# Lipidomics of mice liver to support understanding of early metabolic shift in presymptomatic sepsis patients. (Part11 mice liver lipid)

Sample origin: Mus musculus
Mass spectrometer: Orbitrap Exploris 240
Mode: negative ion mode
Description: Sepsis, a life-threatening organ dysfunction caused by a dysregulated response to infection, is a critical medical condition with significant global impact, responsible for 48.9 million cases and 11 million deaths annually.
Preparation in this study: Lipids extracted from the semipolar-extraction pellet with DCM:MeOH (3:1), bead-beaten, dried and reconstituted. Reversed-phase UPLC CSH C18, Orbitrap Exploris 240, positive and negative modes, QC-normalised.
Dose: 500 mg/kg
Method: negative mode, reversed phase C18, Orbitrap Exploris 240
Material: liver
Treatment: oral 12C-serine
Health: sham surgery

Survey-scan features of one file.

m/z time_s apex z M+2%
896.496 601 7.1e4 1 -
203.978 601 6.1e4 - -
770.570 601 4.8e4 - -
201.071 601 8.2e4 - -
300.003 601 6.2e4 - -
1148.466 601 5.8e4 - -
206.960 601 5.5e4 - -
231.871 601 5.5e4 - -
1174.466 601 5.5e4 - -
1040.504 601 4.9e4 1 -
1094.522 601 4.8e4 - -
956.536 602 1.6e5 1 -
1226.483 602 1.1e5 - -
1034.489 602 1.1e5 1 -
465.247 602 1.1e5 - -
834.526 602 9.4e4 1 -
1098.531 602 8.3e4 - -
1102.542 602 6.0e4 - -
1080.477 602 5.0e4 1 -
1018.511 603 2.1e5 - -
964.571 603 1.5e5 - -
608.526 603 8.3e4 - -
973.523 603 7.8e4 - -
1024.525 603 6.2e4 - -
941.510 603 4.8e4 - -
1158.495 603 2.1e5 1 28
963.557 603 8.5e4 - -
1076.533 603 6.7e4 - -
724.528 603 6.0e4 - -
1103.480 603 5.5e4 - -
830.430 603 4.9e4 - -
830.508 604 2.2e5 - -
1164.514 604 1.3e5 1 -
1020.510 604 1.0e5 - -
830.458 604 9.1e4 - -
824.566 604 6.9e4 - -
1051.535 604 6.2e4 - -
1087.500 604 5.7e4 - -
260.932 604 4.8e4 - -
1034.554 604 2.3e5 - -
831.490 604 1.3e5 - -
770.565 604 1.2e5 - -
979.524 604 1.1e5 - -
1112.497 604 1.1e5 1 -
1151.475 604 8.4e4 1 -
313.078 604 8.1e4 - -
492.361 604 7.7e4 - -
1108.487 604 5.6e4 - -
835.607 604 5.1e4 - -
830.753 604 4.9e4 - -
1221.471 604 4.7e4 - -
982.540 605 2.4e5 1 -
966.505 605 1.6e5 1 -
1045.518 605 1.2e5 1 53
946.574 605 1.1e5 - -
980.520 605 1.1e5 1 -
891.551 605 1.0e5 - -
972.521 605 9.8e4 - -
467.189 605 8.2e4 - -
1074.527 605 7.5e4 1 -
1061.559 605 6.4e4 - -
940.507 605 6.1e4 - -
953.522 605 5.5e4 - -
848.584 606 2.1e5 - -
992.567 606 2.0e5 - -
1050.524 606 9.2e4 - -
347.020 606 9.1e4 - -
843.568 606 7.9e4 - -
1128.541 606 5.9e4 - -
227.495 606 5.1e4 - -
1025.533 606 4.8e4 - -
1040.503 606 4.7e4 - -
1012.558 606 1.3e5 1 40
239.903 606 1.2e5 - -
977.535 606 1.1e5 - -
207.651 606 6.9e4 - -
1154.486 606 6.4e4 1 -
1288.450 606 4.9e4 - -
219.026 606 4.7e4 - -
1097.528 607 1.7e5 - -
978.524 607 1.7e5 - -
1044.510 607 1.5e5 - -
965.573 607 1.0e5 - -
1142.516 607 7.6e4 - -
1080.546 607 7.1e4 - -
203.074 607 7.1e4 - -
862.596 607 6.4e4 - -
878.521 607 4.7e4 - -
968.572 608 1.5e5 - -
1091.510 608 1.4e5 1 -
203.087 608 1.4e5 - -
1089.506 608 1.1e5 - -
993.573 608 1.1e5 1 -
1060.555 608 1.1e5 - -
976.523 608 1.0e5 - -
1017.522 608 1.0e5 - -
1220.464 608 7.0e4 - -
958.537 608 6.9e4 - -
1102.477 608 6.1e4 - -
1180.484 608 5.9e4 1 -
